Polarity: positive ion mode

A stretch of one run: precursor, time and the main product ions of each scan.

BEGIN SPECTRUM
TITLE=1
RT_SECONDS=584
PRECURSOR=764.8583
m/z,INTENSITY
87.0435,17
157.1262,18
187.1115,12
197.0988,13
233.1761,16
313.2874,11
315.2143,11
325.2182,11
371.2648,11
397.2858,16
452.2998,11
594.3188,12
598.0671,10
710.8134,11
761.4969,12
761.5493,12
761.7710,12
764.8524,100
END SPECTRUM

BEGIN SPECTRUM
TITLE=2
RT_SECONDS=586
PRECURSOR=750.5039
m/z,INTENSITY
99.0811,19
117.0848,8
166.1279,7
244.1647,7
273.2034,7
287.1344,7
387.2596,7
392.7672,7
397.2393,8
433.2607,7
447.2980,7
477.3057,7
667.9711,10
684.4346,7
746.5062,7
747.2169,8
747.5346,14
750.5114,100
END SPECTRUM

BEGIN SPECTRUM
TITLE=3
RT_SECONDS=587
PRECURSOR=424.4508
m/z,INTENSITY
98.9847,4
107.0474,4
123.0385,7
123.0805,3
155.0321,3
163.0677,4
169.0984,3
172.1704,9
173.1723,3
175.1462,3
200.1996,10
204.1777,3
256.8651,3
280.2704,4
292.1553,4
341.3567,4
422.2310,3
424.4535,100
END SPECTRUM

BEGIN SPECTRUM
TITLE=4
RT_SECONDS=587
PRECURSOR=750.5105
m/z,INTENSITY
137.1060,17
293.7030,13
303.2146,10
316.2492,11
331.2253,12
350.7111,10
418.3374,11
583.8984,16
584.9163,13
651.7056,11
663.4404,13
737.4936,17
743.5168,11
745.5822,16
747.1778,11
748.5383,16
748.8530,11
750.5073,100
END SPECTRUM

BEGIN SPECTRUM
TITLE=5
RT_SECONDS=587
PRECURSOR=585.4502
m/z,INTENSITY
160.9249,6
179.1102,6
182.0994,6
192.0751,9
205.1248,6
208.9108,7
248.9807,8
287.9435,7
317.1597,6
371.9692,9
495.3096,8
558.0415,21
582.7023,6
583.2205,8
583.2678,8
583.3256,8
583.4426,9
585.4471,100
END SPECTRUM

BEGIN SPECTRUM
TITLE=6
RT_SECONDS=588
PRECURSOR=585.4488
m/z,INTENSITY
133.0990,4
145.0945,3
206.8954,4
225.9370,3
241.0613,4
254.0831,3
310.1418,3
323.1280,3
329.2437,4
341.2719,3
372.8282,3
475.9836,3
530.3967,3
542.8340,3
558.0236,4
559.0248,3
582.5631,3
585.4468,100
END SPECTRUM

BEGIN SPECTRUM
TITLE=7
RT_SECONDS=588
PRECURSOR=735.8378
m/z,INTENSITY
117.0936,12
157.1199,6
171.7864,7
173.0808,21
190.9163,7
273.1884,11
318.2213,6
368.2855,6
368.3322,10
566.0348,6
692.4813,7
696.7101,6
731.9927,6
732.4949,6
733.0035,15
733.5078,31
734.0159,30
735.8341,100
END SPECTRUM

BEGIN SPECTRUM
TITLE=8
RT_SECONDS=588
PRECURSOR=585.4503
m/z,INTENSITY
117.9605,3
122.1062,2
123.0405,2
132.0813,2
169.0111,2
197.0736,2
207.1364,2
247.0876,2
278.1423,2
320.8755,2
389.2474,3
390.3065,2
497.2747,2
517.9462,2
530.4067,2
542.3537,2
558.0148,9
585.4476,100
END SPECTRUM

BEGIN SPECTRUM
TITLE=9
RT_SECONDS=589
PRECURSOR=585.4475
m/z,INTENSITY
93.0754,2
123.1175,3
173.0822,3
185.1065,3
210.9573,3
217.1055,4
223.0937,3
245.1556,3
264.1798,3
309.3269,3
331.9250,3
366.2200,3
530.5169,2
558.0193,4
582.3239,3
583.3606,3
583.6250,4
585.4465,100
END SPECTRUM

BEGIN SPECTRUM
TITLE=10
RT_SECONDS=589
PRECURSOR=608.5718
m/z,INTENSITY
270.1840,6
282.2791,100
283.2788,18
310.3077,8
352.3335,26
353.3286,6
365.1697,8
541.8833,7
580.5878,27
581.5886,6
586.0392,7
590.5757,12
591.5683,18
605.1681,9
605.4313,12
606.4102,7
606.5905,18
608.5721,39
END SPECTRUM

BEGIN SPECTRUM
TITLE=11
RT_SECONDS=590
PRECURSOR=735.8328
m/z,INTENSITY
157.1039,7
157.1225,9
173.0824,9
214.1687,7
233.1749,7
331.2199,7
368.2881,8
396.3906,8
431.7891,7
438.2790,8
563.3565,11
584.8098,7
698.9047,7
731.9974,16
732.5380,8
733.5081,16
734.0133,12
735.8347,100
END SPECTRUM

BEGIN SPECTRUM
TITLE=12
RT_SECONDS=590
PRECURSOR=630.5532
m/z,INTENSITY
149.0571,6
177.1052,6
190.9002,5
247.8212,8
253.1002,6
255.1166,5
371.9541,6
425.2204,7
427.2375,6
544.4347,5
605.8054,5
626.9097,7
626.9384,6
627.2960,6
627.5214,5
628.3204,6
628.4316,6
630.5572,100
END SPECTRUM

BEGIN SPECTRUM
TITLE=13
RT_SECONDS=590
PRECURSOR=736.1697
m/z,INTENSITY
99.0867,17
156.1036,20
175.1321,17
186.1191,18
234.1623,15
261.1377,16
339.2543,16
438.2889,28
448.2899,16
449.3228,18
467.3118,18
677.9813,15
686.8066,15
733.4813,21
734.0008,25
734.1799,24
734.5394,28
736.1663,100
END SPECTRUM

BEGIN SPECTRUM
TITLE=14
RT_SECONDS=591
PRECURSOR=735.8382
m/z,INTENSITY
87.0440,5
117.0890,5
157.1214,5
175.1277,6
219.1372,4
233.1740,4
273.0184,4
347.2405,5
368.2867,5
533.3281,4
695.5784,5
731.9836,5
732.8303,6
733.0421,5
733.1843,5
733.5115,12
733.8439,7
735.8337,100
END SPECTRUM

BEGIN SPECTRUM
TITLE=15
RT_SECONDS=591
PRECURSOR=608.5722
m/z,INTENSITY
172.1129,8
217.0816,8
282.2797,100
283.2810,26
310.3139,14
325.2934,9
330.2340,8
352.3335,31
353.3367,14
370.3435,9
563.5591,9
580.5746,25
590.5547,28
591.5630,8
605.4305,17
606.4045,8
606.6170,10
608.5735,45
END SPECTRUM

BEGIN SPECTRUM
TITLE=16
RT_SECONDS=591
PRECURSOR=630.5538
m/z,INTENSITY
108.0859,6
111.1143,7
177.1068,8
195.0886,7
207.0637,6
209.0800,8
285.2025,9
295.1516,7
307.1918,7
319.1880,6
373.2443,8
379.1022,8
487.1500,7
546.4240,6
627.1677,17
627.4138,8
627.6747,6
630.5538,100
END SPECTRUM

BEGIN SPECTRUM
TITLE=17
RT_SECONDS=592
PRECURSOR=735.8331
m/z,INTENSITY
99.0793,6
108.0840,4
117.0799,5
157.0940,5
215.1468,4
273.1564,4
323.8822,4
354.9059,6
389.2539,6
416.2551,4
475.3138,4
525.8438,7
569.3749,5
693.6449,4
717.9894,4
732.5266,6
733.4918,11
735.8324,100
END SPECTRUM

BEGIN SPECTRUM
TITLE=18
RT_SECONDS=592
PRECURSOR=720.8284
m/z,INTENSITY
205.1940,49
243.1493,39
267.1750,44
268.1622,42
273.1943,57
283.1330,56
353.3134,100
409.9215,45
447.2966,49
489.3287,45
492.3330,39
505.3413,84
538.3524,40
680.4552,43
685.5606,46
717.5225,57
717.9658,40
718.2234,51
END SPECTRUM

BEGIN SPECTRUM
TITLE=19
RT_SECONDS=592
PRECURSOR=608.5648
m/z,INTENSITY
206.9911,9
282.2808,100
283.2817,17
284.2866,10
309.1546,13
324.0450,14
324.3090,15
352.3305,25
353.3320,13
365.1998,9
509.4039,9
570.0513,8
581.5809,15
591.5632,19
605.4207,30
606.4084,11
606.5986,26
608.5701,28
END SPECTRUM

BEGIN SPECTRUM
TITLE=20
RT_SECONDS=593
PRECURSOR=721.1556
m/z,INTENSITY
115.0726,10
171.1023,12
175.1348,8
233.1750,16
331.2095,21
354.3296,8
378.9190,8
389.2451,9
433.2890,9
483.2334,9
703.4773,9
717.5558,14
717.7267,11
717.9778,24
718.4865,29
719.0129,11
719.4817,17
721.1561,100
END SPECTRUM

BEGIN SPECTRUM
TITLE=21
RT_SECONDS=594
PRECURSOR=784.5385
m/z,INTENSITY
197.0814,7
272.1653,7
311.2955,9
323.1495,7
399.9474,10
414.9699,7
431.2543,7
467.8147,8
485.6796,8
563.3626,7
731.4866,7
780.5549,10
781.5866,12
782.0375,19
782.2913,11
782.5358,37
782.7890,7
784.5364,100
END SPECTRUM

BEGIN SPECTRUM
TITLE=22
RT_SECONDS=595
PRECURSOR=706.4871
m/z,INTENSITY
117.0874,10
137.1033,9
166.1241,9
186.1296,12
206.1329,8
215.0957,10
294.9288,7
305.8763,9
308.8822,8
331.2300,8
351.9865,10
389.2444,9
430.9466,9
496.3379,10
621.4103,8
703.5161,9
704.4949,16
706.4832,100
END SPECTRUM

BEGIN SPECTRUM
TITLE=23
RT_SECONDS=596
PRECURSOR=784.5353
m/z,INTENSITY
179.0889,7
195.0983,10
244.1699,7
263.1546,7
311.2930,12
342.7197,8
542.3937,6
613.4762,6
679.4745,7
781.5594,9
782.0602,17
782.2184,9
782.2880,16
782.5535,20
782.6236,10
782.7997,8
782.8843,12
784.5399,100
END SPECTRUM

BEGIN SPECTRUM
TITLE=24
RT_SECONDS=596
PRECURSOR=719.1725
m/z,INTENSITY
117.0942,78
161.1195,51
175.1338,44
186.1235,42
234.8383,60
266.1775,93
325.2199,47
350.3031,62
351.1246,46
353.2519,51
424.7662,68
447.3055,99
489.3223,100
621.4199,64
716.6614,40
717.2421,40
717.4805,90
717.6467,81
END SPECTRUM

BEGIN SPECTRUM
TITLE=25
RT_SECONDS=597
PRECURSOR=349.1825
m/z,INTENSITY
135.0456,61
156.0999,55
185.0125,55
205.8802,42
223.0863,53
237.0992,79
278.9517,61
291.1558,47
333.0936,53
347.1659,100
347.2263,63
347.2939,47
END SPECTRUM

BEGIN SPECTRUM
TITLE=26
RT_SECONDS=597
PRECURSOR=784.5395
m/z,INTENSITY
213.1107,8
217.1051,10
247.8286,8
267.1735,9
324.8412,8
397.1921,9
465.7249,9
474.9816,7
489.2876,8
781.5757,8
781.6229,8
782.0575,23
782.2841,12
782.5419,44
782.7930,12
782.8682,11
782.9090,9
784.5334,100
END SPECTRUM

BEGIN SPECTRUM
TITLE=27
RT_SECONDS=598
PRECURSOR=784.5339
m/z,INTENSITY
159.0657,7
201.1204,6
215.9400,6
264.1854,7
279.2161,6
314.2061,6
323.1966,6
329.8936,8
339.6588,7
349.2219,6
391.2408,6
395.9478,6
636.4688,6
661.9581,6
764.3590,9
781.5084,10
782.5389,11
784.5341,100
END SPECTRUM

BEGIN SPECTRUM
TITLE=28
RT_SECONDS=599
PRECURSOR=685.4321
m/z,INTENSITY
181.9949,6
186.1212,6
193.0997,7
217.1148,9
250.1427,7
305.8658,6
371.2252,6
390.2353,9
403.2365,6
516.0190,7
653.8434,6
655.1021,7
681.7867,10
682.4502,10
683.3347,7
683.4416,6
683.5921,12
685.4328,100
END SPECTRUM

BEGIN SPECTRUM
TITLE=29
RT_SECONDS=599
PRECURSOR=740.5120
m/z,INTENSITY
117.0930,15
144.0708,9
195.1651,8
217.1161,9
224.1733,7
273.1914,8
386.1824,8
446.3404,11
591.6022,7
604.5477,8
736.8328,13
737.1699,9
737.3650,10
737.6206,9
738.1800,7
738.4837,7
738.7622,9
740.5166,100
END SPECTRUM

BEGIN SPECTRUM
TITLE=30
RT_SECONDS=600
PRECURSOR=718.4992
m/z,INTENSITY
292.2338,23
305.8922,32
320.8837,21
340.2283,32
385.2805,22
501.3474,24
582.3507,21
607.3951,36
650.4470,26
654.4622,24
663.4401,29
664.4648,33
691.5799,21
706.9686,24
715.6108,24
716.0225,26
716.4875,50
718.5049,100
END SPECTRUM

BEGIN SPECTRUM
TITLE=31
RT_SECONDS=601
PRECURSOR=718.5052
m/z,INTENSITY
311.2995,13
379.0446,11
383.1439,18
439.2000,18
447.2910,16
475.9921,12
478.5522,12
495.2546,18
551.3314,27
607.3973,13
663.4292,14
663.4616,33
690.9363,12
715.5497,19
716.0385,12
716.5086,15
716.5654,15
718.5057,100
END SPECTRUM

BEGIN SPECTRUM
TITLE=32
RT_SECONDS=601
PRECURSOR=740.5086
m/z,INTENSITY
108.0861,13
195.0842,10
225.0736,11
313.2181,12
334.2208,15
485.3210,18
486.3479,14
679.4457,12
685.4075,13
710.7121,12
721.5091,12
736.8384,12
737.1664,11
737.5130,13
737.8526,13
738.4957,12
738.7560,10
740.5107,100
END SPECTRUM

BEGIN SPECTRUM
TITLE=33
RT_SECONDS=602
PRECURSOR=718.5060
m/z,INTENSITY
224.1539,9
311.8698,9
327.0779,11
335.2668,9
383.1451,18
397.9435,17
439.1994,14
495.2675,32
525.4114,10
551.3349,21
552.3223,9
607.3953,16
663.4558,30
664.4550,11
715.4988,13
715.5909,14
716.5009,13
718.5031,100
END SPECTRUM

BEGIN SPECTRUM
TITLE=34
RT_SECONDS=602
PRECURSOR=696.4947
m/z,INTENSITY
99.0837,12
166.1235,14
273.3033,13
344.9042,15
400.2590,15
410.2625,15
438.2845,17
438.7884,16
467.3096,15
496.3357,12
498.9660,13
505.3331,13
516.3626,13
525.3453,16
693.4748,15
694.0099,20
694.4896,29
696.4851,100
END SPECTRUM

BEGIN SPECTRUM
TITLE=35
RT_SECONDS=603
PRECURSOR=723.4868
m/z,INTENSITY
439.2060,5
495.2631,11
551.3274,8
607.3891,5
663.4537,15
664.4545,9
685.4363,100
686.4372,29
687.4469,5
720.8187,9
721.1617,13
721.4901,11
721.8287,5
END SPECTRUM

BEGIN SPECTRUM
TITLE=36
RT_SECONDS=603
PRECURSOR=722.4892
m/z,INTENSITY
327.0784,3
383.1420,4
439.1985,8
495.2648,10
551.3276,8
607.3922,6
608.4109,4
663.4557,35
664.4544,15
665.4599,5
685.4338,100
686.4385,24
687.4489,3
719.0106,7
719.5047,5
720.8221,11
END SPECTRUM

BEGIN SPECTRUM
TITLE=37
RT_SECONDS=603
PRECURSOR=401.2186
m/z,INTENSITY
128.9646,5
148.9633,10
169.0975,7
176.1492,5
191.1403,10
262.0365,5
278.0827,7
322.0845,7
352.6830,42
353.1808,15
353.6717,23
366.9978,5
378.0060,5
380.7196,6
382.1932,7
389.7078,8
390.7116,6
399.3071,100
END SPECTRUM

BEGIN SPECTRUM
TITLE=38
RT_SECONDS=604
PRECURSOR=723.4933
m/z,INTENSITY
383.1479,4
439.2010,8
495.2660,11
496.2681,3
551.3285,11
552.3339,4
607.3890,9
608.3948,3
663.4530,17
664.4597,9
685.4354,100
686.4379,31
687.4402,6
720.8223,9
721.1594,8
721.4874,7
END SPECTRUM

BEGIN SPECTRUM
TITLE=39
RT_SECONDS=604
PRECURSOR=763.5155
m/z,INTENSITY
98.0748,5
101.0706,100
102.0767,18
166.1344,6
305.8776,7
322.2029,6
402.2863,5
418.2578,6
482.3173,7
496.2684,6
504.8407,6
633.4230,6
706.1390,13
706.4882,10
706.8129,10
707.1512,5
761.2690,6
761.5109,7
END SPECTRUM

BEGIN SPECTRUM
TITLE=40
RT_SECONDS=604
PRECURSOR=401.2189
m/z,INTENSITY
75.0689,6
115.9643,8
132.0895,5
208.1104,5
246.0206,6
262.0479,13
264.0563,6
278.0777,14
340.2611,6
344.8844,7
352.6745,25
353.1804,19
353.6850,17
354.1795,5
361.1821,5
378.2056,6
391.7158,6
399.3102,100
END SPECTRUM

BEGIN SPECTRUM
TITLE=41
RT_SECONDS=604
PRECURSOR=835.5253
m/z,INTENSITY
173.0795,100
174.0809,11
454.6521,4
832.8938,14
833.2325,12
833.5598,14
833.9011,3
END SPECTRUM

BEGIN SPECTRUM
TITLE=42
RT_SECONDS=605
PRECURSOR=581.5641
m/z,INTENSITY
281.2836,5
282.2784,100
283.2827,13
293.1666,6
325.3244,42
326.3120,28
327.3136,8
343.3353,26
344.3396,5
345.3452,4
407.2180,4
523.1135,4
563.5555,7
564.5490,6
579.3088,5
579.4389,4
579.8955,4
581.5645,63
END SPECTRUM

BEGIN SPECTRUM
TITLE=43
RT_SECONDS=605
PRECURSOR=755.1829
m/z,INTENSITY
191.1343,7
273.1593,6
344.9023,11
395.7398,8
409.2794,10
412.9466,8
459.2856,6
555.3508,7
663.4553,6
685.4410,10
726.5914,9
751.5383,8
752.5569,8
753.0059,12
753.2575,30
753.3725,8
753.5151,15
755.1804,100
END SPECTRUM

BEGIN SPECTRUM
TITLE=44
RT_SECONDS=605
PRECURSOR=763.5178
m/z,INTENSITY
101.0699,100
115.0780,9
115.9638,10
195.7997,10
233.8188,11
277.1920,9
306.2079,9
367.2508,11
380.7479,9
503.3286,9
554.3685,11
663.4473,10
706.1393,20
706.4830,30
706.8250,19
707.4905,9
760.2419,10
761.5588,9
END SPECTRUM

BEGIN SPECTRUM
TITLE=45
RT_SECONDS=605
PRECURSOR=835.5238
m/z,INTENSITY
115.0747,4
173.0782,100
174.0852,17
511.3242,4
606.8981,4
706.8046,4
734.6651,6
760.3340,4
768.5320,4
776.1642,4
783.0082,4
784.5447,7
831.6371,4
832.9009,18
833.2297,20
833.2782,6
833.5692,18
833.7463,4
END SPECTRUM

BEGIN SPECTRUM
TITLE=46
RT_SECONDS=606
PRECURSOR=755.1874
m/z,INTENSITY
175.1326,11
195.1061,9
282.1857,8
301.2139,9
322.2153,8
402.2587,8
415.9319,8
435.2777,9
582.4209,8
584.0467,8
716.4905,8
751.5223,10
752.5084,16
753.0223,32
753.2701,36
753.4160,9
753.5017,31
755.1833,100
END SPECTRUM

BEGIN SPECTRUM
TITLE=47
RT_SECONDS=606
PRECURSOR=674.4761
m/z,INTENSITY
99.0830,8
239.1472,6
262.1483,6
361.2260,9
373.2544,6
416.2691,8
417.3041,9
458.6513,6
604.5328,6
650.4938,7
650.6094,9
671.4718,7
671.5258,13
671.9930,12
672.4390,9
672.4847,10
672.5160,17
674.4790,100
END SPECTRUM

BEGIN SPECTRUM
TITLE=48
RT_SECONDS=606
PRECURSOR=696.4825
m/z,INTENSITY
227.1324,12
233.1796,14
244.1673,26
311.2963,16
312.3141,13
313.1881,12
337.2256,12
344.8834,13
417.2794,11
438.3012,16
441.3226,12
496.3269,15
693.4764,17
693.5418,13
693.6274,18
693.9981,13
694.9648,12
696.4875,100
END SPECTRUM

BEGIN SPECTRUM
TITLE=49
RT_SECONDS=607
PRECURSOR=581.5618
m/z,INTENSITY
134.9987,4
221.0690,5
282.2804,100
283.2838,21
325.3266,30
326.2553,4
326.3130,21
327.3080,12
343.3314,32
344.3380,8
563.5573,19
564.4998,5
564.5458,9
565.5637,5
578.5392,6
579.5179,7
579.9141,10
581.5577,88
END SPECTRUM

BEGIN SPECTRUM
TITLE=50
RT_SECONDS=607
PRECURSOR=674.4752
m/z,INTENSITY
114.0660,5
121.1026,7
251.0673,6
313.1876,5
392.9692,8
457.2350,6
505.3249,5
524.8447,7
526.9705,7
554.3603,6
603.5382,8
604.5415,10
605.5516,8
618.0928,6
670.6884,7
671.9762,9
672.5056,9
674.4735,100
END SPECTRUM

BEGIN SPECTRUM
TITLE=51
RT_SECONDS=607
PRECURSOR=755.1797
m/z,INTENSITY
247.0941,5
328.2051,5
335.2247,5
365.0270,5
435.2791,5
467.3041,10
571.3889,8
691.4699,6
700.8372,6
751.5135,12
751.6158,8
752.5338,8
752.6329,5
753.0117,8
753.1009,6
753.2662,33
753.5327,19
755.1788,100
END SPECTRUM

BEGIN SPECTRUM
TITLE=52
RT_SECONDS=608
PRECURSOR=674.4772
m/z,INTENSITY
81.0302,8
123.1181,9
165.0912,8
192.9043,9
238.1194,9
244.1650,8
387.1519,8
415.9222,9
416.3193,9
535.5151,9
603.5484,14
671.4807,11
671.5806,10
671.9989,18
672.3401,12
672.4662,18
672.5099,14
674.4752,100
END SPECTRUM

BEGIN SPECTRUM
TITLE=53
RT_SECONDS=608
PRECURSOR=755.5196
m/z,INTENSITY
233.1765,30
408.2602,22
473.9790,21
612.3821,25
641.4349,26
699.9255,21
742.8402,20
745.7901,19
751.7509,29
752.4629,19
753.0265,32
753.0562,29
753.2574,91
753.4367,19
753.5265,100
753.7686,34
753.8494,27
754.0153,36
END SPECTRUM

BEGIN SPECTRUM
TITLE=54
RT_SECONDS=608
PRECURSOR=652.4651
m/z,INTENSITY
168.8945,7
209.0688,6
277.1513,9
286.1826,7
318.2246,7
325.1701,7
332.1579,7
351.1633,6
368.3480,8
373.2585,9
383.2443,7
606.4302,10
609.1703,7
649.4700,8
649.7834,13
649.9936,8
650.4930,9
652.4664,100
END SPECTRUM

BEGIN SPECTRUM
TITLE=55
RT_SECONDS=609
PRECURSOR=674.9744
m/z,INTENSITY
132.9946,21
135.0068,12
159.0266,12
213.7828,14
308.1200,14
381.1841,12
417.3154,19
464.9756,18
505.3111,12
569.7634,14
576.6635,14
603.5380,18
608.4180,13
611.0916,14
671.4451,22
671.5123,16
673.4527,26
674.9767,100
END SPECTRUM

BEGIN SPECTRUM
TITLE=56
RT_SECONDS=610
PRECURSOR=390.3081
m/z,INTENSITY
80.9450,5
93.0317,8
121.9699,5
149.0419,5
162.0129,5
164.1083,6
198.0933,6
207.0680,5
225.1041,6
318.8734,6
347.0985,7
390.3118,100
END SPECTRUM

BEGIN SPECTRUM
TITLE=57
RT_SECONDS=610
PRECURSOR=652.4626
m/z,INTENSITY
217.1074,15
257.0456,9
320.9776,14
323.0966,11
338.8900,13
346.9452,13
355.1707,9
371.2669,9
399.7331,11
437.3787,9
444.9589,11
609.0012,9
613.9028,12
648.7747,15
649.4413,46
649.9680,18
650.3802,13
652.4584,100
END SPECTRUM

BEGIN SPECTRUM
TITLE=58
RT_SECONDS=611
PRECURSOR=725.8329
m/z,INTENSITY
175.1302,10
273.2021,14
342.9225,13
401.2155,9
441.3084,9
526.3448,10
571.4202,8
663.4539,13
685.4362,68
686.4404,39
691.8491,10
722.4558,10
723.1799,9
723.4944,18
723.5645,10
723.8462,10
724.1787,12
725.8292,100
END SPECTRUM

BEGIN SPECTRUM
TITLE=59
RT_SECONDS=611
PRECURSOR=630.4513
m/z,INTENSITY
125.0246,13
143.0131,16
145.1051,15
146.9517,13
181.0469,21
181.0880,12
191.0320,15
250.8694,13
253.1110,13
260.1801,12
312.3096,19
379.2510,13
455.1308,17
627.5151,16
628.3207,15
628.5585,21
628.6072,15
630.4422,100
END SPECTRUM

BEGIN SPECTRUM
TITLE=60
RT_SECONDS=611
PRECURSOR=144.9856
m/z,INTENSITY
121.9664,100
123.9654,11
131.9608,64
133.9589,3
144.9822,44
END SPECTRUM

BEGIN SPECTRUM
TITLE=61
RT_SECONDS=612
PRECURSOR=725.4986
m/z,INTENSITY
87.0511,7
327.1429,7
351.2838,6
369.2779,7
403.2950,7
444.1486,7
618.3602,7
622.4534,7
646.7439,8
679.4714,7
685.4418,44
686.4413,17
696.2292,8
721.4833,8
723.3972,7
723.5054,8
723.8408,6
725.4936,100
END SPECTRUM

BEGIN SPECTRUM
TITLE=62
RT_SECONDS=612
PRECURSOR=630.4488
m/z,INTENSITY
113.1503,10
123.0345,10
124.1256,15
135.1155,10
175.1365,12
180.0777,14
195.1001,13
207.0617,12
210.1094,12
216.0323,13
265.1156,10
267.1118,11
376.1956,14
389.7302,11
395.3189,11
459.4323,12
628.5416,26
630.4522,100
END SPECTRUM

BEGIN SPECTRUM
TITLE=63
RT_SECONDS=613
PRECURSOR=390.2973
m/z,INTENSITY
117.9591,68
161.0936,68
172.0753,92
195.1271,88
217.0752,72
281.0407,64
322.0510,64
329.2091,92
333.1971,76
347.3233,64
352.9712,100
356.1781,64
373.2039,72
387.9826,72
END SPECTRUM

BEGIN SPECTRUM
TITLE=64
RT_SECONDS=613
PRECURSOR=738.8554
m/z,INTENSITY
165.0487,35
253.8398,40
256.9618,35
301.1945,44
344.9029,77
357.2188,36
377.2433,70
429.3196,40
541.4182,46
638.0359,46
670.9399,38
695.9629,39
722.4165,39
734.8595,43
735.5939,45
735.9783,43
736.4794,100
738.8469,66
END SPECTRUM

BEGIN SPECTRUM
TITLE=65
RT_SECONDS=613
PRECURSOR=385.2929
m/z,INTENSITY
80.9462,7
117.9599,9
142.9760,8
161.0165,7
175.0865,11
219.0272,8
255.1262,8
261.0772,9
309.1223,8
310.1397,6
312.2235,9
338.2202,6
339.1748,8
351.1802,7
383.0144,9
383.1623,11
383.2495,9
385.2952,100
END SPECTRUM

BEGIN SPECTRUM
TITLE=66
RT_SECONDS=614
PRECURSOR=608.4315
m/z,INTENSITY
111.0786,26
113.0734,13
120.9847,14
124.9321,23
173.0846,19
217.1070,17
241.9379,15
267.1491,15
308.2800,17
384.7583,15
436.3504,13
562.5341,19
605.4231,62
605.5295,27
606.4262,44
606.5845,40
606.8823,15
608.4368,100
END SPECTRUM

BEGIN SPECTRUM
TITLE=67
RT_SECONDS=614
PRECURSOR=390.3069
m/z,INTENSITY
125.0949,4
130.9720,6
182.0912,5
195.1218,4
221.0621,3
252.1133,3
275.2757,4
321.0493,4
323.1591,5
323.1922,3
345.9817,3
352.8701,3
371.2372,4
386.8955,5
390.3078,100
END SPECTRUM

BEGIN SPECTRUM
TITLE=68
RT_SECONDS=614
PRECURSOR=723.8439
m/z,INTENSITY
85.0285,38
131.0909,41
329.1981,65
442.3251,37
475.3078,62
495.2618,38
505.3206,48
589.9080,39
590.4013,37
601.4215,41
607.4029,45
622.4211,40
630.2426,38
685.4539,85
685.8627,45
686.4435,100
721.0007,61
721.5012,52
END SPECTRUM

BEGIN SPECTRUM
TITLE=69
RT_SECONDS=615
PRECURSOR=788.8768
m/z,INTENSITY
117.0928,21
124.0925,15
163.1261,12
178.9095,13
179.1408,11
382.2837,12
390.3096,14
433.7862,13
467.2994,11
488.8562,14
537.3093,13
587.3423,11
662.4651,12
784.5316,12
784.8745,15
785.6052,12
786.8301,12
788.8754,100
END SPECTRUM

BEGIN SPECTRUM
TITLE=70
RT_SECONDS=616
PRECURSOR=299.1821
m/z,INTENSITY
107.9645,5
123.1184,8
134.1062,4
171.9935,5
186.0453,6
213.0105,5
217.1003,5
223.0031,5
228.1436,6
233.9929,5
253.1857,10
257.9127,6
258.0081,7
259.1185,4
279.2207,4
283.1716,11
297.1735,7
299.1811,100
END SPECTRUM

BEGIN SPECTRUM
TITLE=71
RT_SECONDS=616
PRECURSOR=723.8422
m/z,INTENSITY
117.0930,42
137.1089,30
300.1660,30
306.2105,34
447.3131,31
467.2877,45
563.3670,37
641.4171,37
685.4233,83
686.4330,43
720.0015,47
720.4904,57
720.7602,58
720.9776,50
721.2657,35
721.3710,30
721.4963,50
723.8480,100
END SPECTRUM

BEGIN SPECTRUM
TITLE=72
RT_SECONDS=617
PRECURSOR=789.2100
m/z,INTENSITY
125.1085,9
177.1686,11
186.1158,8
265.1181,9
467.3137,10
470.9354,9
501.1481,10
530.3928,9
612.4195,15
673.6998,9
695.9729,13
738.1460,9
740.1799,10
757.8501,9
785.5353,9
786.6156,10
787.4867,11
789.2103,100
END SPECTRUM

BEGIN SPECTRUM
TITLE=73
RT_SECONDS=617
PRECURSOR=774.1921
m/z,INTENSITY
117.0951,11
331.2253,9
367.2050,10
375.2328,12
385.0097,9
487.2888,9
509.8452,11
515.7253,10
521.6688,11
623.7507,9
725.8169,13
770.3350,9
770.5293,14
770.6046,22
770.6513,16
770.8620,12
772.5474,12
774.1959,100
END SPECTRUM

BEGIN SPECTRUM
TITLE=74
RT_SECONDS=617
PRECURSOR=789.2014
m/z,INTENSITY
271.1569,12
291.8527,12
306.2058,10
355.9024,11
361.0123,12
397.2804,10
417.2844,12
424.1362,12
477.3020,11
510.9191,11
526.4164,11
607.0184,11
729.7669,14
735.4667,18
785.5746,12
787.2112,12
787.5446,17
789.1984,100
END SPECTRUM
